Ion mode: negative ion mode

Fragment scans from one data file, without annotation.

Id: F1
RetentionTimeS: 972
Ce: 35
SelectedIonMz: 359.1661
masses: [95.0198,113.0322,114.0355,124.0161,131.0443,157.0260,162.0354,175.0385,183.1172,184.1205,193.0508,210.0939,231.0199,261.0988,279.1113,291.0793,291.9084,299.1390,312.1151,313.0719,313.1200,323.1078,328.2051,341.0760,341.1536,341.1898,341.2276,342.1701]
heights: [5,96,5,5,6,9,5,100,99,8,73,9,7,7,12,7,38,7,14,26,7,4,7,8,21,23,10,7]

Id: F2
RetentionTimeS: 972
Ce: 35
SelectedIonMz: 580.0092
masses: [187.0066,209.8921,240.9637,283.8924,325.9027,343.9134,344.9162,533.0636,535.9898,536.0478,537.0023,538.0063,538.0622,545.0517,549.2303]
heights: [4,8,2,15,2,30,2,2,3,3,100,21,4,4,6]

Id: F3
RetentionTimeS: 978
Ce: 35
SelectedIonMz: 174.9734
masses: [130.9112,147.0694]
heights: [100,11]

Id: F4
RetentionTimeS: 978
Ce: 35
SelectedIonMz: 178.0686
masses: [134.0556,135.0905]
heights: [100,9]

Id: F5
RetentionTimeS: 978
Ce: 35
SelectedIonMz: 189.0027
masses: [80.9553,80.9677,81.9632,82.9679,96.9582,108.0561,109.0273,109.0530,125.0946,126.1038,127.1001,127.8675,138.9676,145.8765,145.9386,160.8894]
heights: [16,23,18,11,4,100,60,8,36,80,4,3,11,4,2,2]

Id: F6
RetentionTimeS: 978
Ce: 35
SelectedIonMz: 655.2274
masses: [187.0063,284.9746,344.9951,350.0872,356.9951,358.8979,358.9754,375.0055,418.9969,444.9171,451.1119,466.8478,467.8660,479.1585,535.9307,557.2590,558.2640,575.0194,609.0034,609.1307,609.1840,609.9852,610.1787,612.0080,612.0906,612.1750,613.1779]
heights: [4,5,5,7,10,3,12,5,16,4,5,8,4,6,7,54,11,4,4,12,7,3,3,5,16,100,23]

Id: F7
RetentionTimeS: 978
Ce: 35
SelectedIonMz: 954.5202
masses: [399.2350,400.2385,411.2351,429.2456,430.2490,459.2561,678.3645,678.8643,842.9583,843.4635,864.9742,908.4940,917.5013,918.0013,918.5024,924.5029,930.5108,931.0108,931.5084,932.5049,933.0059,933.5062,934.0098,936.5092,939.5122,940.0141,940.5130,941.0178]
heights: [39,8,13,35,7,21,6,5,9,8,16,5,30,30,18,9,8,10,5,100,95,48,12,5,62,66,18,5]

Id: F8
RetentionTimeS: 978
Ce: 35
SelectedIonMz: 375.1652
masses: [113.0353,114.0388,137.1104,175.0416,176.0451,199.1166,200.1202,357.1791]
heights: [68,3,4,78,3,100,8,3]

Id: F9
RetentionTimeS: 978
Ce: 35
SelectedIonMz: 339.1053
masses: [95.0236,103.0140,113.0358,114.0392,157.0297,163.0563,164.0595,175.0421,176.0456,211.1006,215.1036,245.0141,250.0178,259.0982,260.1182,295.0684,321.1632]
heights: [8,2,100,4,2,32,3,59,2,5,5,3,3,4,2,9,3]

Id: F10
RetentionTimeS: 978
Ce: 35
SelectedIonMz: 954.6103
masses: [399.2772,400.2803,411.2782,429.2903,430.2934,441.2913,459.3035,678.4281,843.0392,843.5416,865.0554,865.5565,916.0909,917.5868,918.0882,918.5894,923.5870,924.0878,924.5890,930.5958,931.0953,932.5935,933.0949,933.5958,934.0978,939.6022,940.1030,940.6052]
heights: [37,7,9,37,6,4,19,6,8,8,15,9,5,33,36,18,10,7,8,8,7,100,98,51,12,63,56,22]

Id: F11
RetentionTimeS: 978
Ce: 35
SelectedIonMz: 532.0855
masses: [187.0065,188.0097,260.8730,321.9995,322.9206,323.0106,333.1701,337.0768,344.0705,344.9934,355.1028,356.1167,357.0312,389.7694,397.0027,397.1504,412.9677,413.0577,452.9598,464.8531,464.9119,465.1375,473.0422,487.0647,487.1502,488.0690,489.0610,514.2192]
heights: [100,5,6,3,16,9,4,3,4,4,4,8,6,15,11,3,25,17,60,5,4,5,6,6,4,7,10,3]

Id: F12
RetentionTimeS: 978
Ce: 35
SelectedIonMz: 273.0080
masses: [96.9583,150.0528,179.8361,179.8464,193.0570,194.0497,229.0116,229.0260,230.0066]
heights: [4,3,5,3,100,16,9,5,3]

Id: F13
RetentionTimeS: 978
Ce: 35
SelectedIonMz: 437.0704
masses: [175.0238,193.0498,243.0114,261.0374,261.0752,262.0408,300.9017,321.9994,347.8183,363.0327,365.8282,368.7480,368.8891,369.0820,370.0861,391.0106,391.0644,392.0678,393.8235,409.8521]
heights: [7,21,3,100,3,8,4,3,3,4,3,2,5,69,10,8,33,4,6,10]

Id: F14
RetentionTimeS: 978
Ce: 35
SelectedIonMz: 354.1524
masses: [95.0219,113.0343,114.0374,129.0304,157.0283,162.1071,174.0564,175.0406,179.0512,179.0872,193.0528,219.0165,241.0008,263.8850,268.1232,275.0797,275.1174,287.0780,307.9183,308.1423,309.1458,311.2155,326.1543,327.1584,335.1414,336.1397,337.1430,337.1962]
heights: [7,100,4,3,8,17,15,46,8,6,7,4,4,2,3,3,3,9,3,23,3,3,22,3,3,81,10,4]

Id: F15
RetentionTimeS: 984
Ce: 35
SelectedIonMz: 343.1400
masses: [113.0237,129.0183,149.0964,157.0131,162.0219,175.0240,180.8985,193.0345,208.8389,213.0584,230.9962,252.8290,253.8303,262.9871,274.8850,274.9194,283.1182,285.0974,286.1011,297.8995,298.8635,325.1286,326.1324]
heights: [15,5,36,8,5,5,7,6,5,8,6,53,4,5,20,6,10,100,12,6,5,68,8]

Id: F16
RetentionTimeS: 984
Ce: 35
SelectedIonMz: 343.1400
masses: [113.0238,129.0185,149.0967,157.0138,162.0222,167.0341,175.0241,178.0174,193.0348,213.0584,243.9701,252.8292,261.0248,262.9869,263.0919,283.1181,285.0976,286.1014,297.9476,298.9552,299.1861,299.9580,300.1276,325.0528,325.1289,325.1653,325.2022,326.1323]
heights: [31,8,47,15,10,10,12,10,18,6,8,17,6,7,11,16,100,13,14,82,6,6,11,6,95,10,9,11]

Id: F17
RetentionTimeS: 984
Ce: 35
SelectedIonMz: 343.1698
masses: [113.0322,129.0283,131.0441,149.1086,157.0263,162.0353,167.0476,175.0388,193.0509,252.8506,263.0095,263.1147,267.1463,279.0059,281.2000,283.1427,285.1221,286.1253,296.9644,298.9807,299.1546,299.2113,300.1536,311.1190,325.1572,325.1934,325.2305,326.1605]
heights: [32,6,4,20,14,5,5,14,33,13,8,12,4,6,4,16,100,14,5,10,4,5,9,4,64,9,6,7]

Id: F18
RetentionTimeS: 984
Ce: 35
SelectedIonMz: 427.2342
masses: [113.0312,157.0256,175.0378,177.1415,193.0500,207.1191,251.1122,251.1492,251.1855,269.0336,311.0480,312.0551,323.0496,341.1295,351.2106,359.0055,359.1649,359.2011,359.9010,360.0096,365.0627,367.2070,368.2111,381.1193,409.0570,409.1834,409.2215,410.2259]
heights: [12,20,62,13,28,17,29,47,59,13,29,11,15,12,27,78,43,16,44,11,14,79,13,14,35,35,100,14]

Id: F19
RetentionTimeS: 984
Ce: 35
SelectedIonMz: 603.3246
masses: [187.0063,193.1075,237.1341,238.1368,281.1602,282.1637,325.1870,326.1891,369.2126,413.2391,427.2178,453.2339,471.2438,497.2604,501.2905,502.2940,513.8494,515.2700,516.2728,535.9207,536.7602,536.9197,541.2850,542.2898,558.9381,559.2966,560.3005,603.3228]
heights: [8,16,43,9,26,7,28,11,8,9,7,8,9,8,9,7,5,17,15,11,8,12,12,6,6,48,31,100]

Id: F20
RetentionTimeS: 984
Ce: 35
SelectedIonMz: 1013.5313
masses: [319.2250,401.2353,495.2733,517.2565,518.2603,535.2689,661.4355,662.4389,693.3042,694.3059,837.4824,838.4859]
heights: [5,3,7,16,2,4,50,13,15,3,100,29]

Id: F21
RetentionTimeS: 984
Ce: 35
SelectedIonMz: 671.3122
masses: [603.3226,604.3260]
heights: [100,19]

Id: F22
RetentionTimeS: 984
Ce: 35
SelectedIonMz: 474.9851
masses: [187.0066,394.9888,439.0072,440.0099]
heights: [2,2,100,14]

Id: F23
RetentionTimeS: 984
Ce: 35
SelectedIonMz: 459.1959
masses: [175.0432,192.0992,207.1240,268.1224,282.1393,283.0784,283.1471,284.1508,351.0911,441.1831]
heights: [9,6,19,3,4,2,100,11,2,4]

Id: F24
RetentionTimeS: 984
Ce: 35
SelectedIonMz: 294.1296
masses: [106.9906,124.0188,125.1088,164.9426,186.1308,227.1501,228.1455,230.1613,276.1169,294.1291]
heights: [16,100,6,11,3,3,8,7,22,3]

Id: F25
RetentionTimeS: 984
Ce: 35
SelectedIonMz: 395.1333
masses: [193.0539,193.1032,201.0726,219.0847,220.0885]
heights: [5,5,4,100,9]

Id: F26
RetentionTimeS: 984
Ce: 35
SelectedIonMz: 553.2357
masses: [233.0074,319.2233,377.1870,378.1907,495.2710,517.2549]
heights: [5,3,100,16,8,4]

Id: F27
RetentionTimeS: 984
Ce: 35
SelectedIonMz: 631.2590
masses: [455.2109,495.2712,496.2745,563.2643,564.2680,585.1711,586.1662]
heights: [3,20,4,100,24,5,5]

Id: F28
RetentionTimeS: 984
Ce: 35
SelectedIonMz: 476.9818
masses: [187.0065,413.1811,430.9404,439.0072,440.0100,441.0042,442.0070]
heights: [3,3,2,46,16,100,14]

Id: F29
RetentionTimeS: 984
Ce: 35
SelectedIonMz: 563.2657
masses: [319.2238,320.2274,387.2173,388.2209,495.2713,496.2750,517.2554]
heights: [14,3,24,4,100,20,6]

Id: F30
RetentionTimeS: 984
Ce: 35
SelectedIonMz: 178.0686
masses: [134.0278,135.1025]
heights: [100,2]
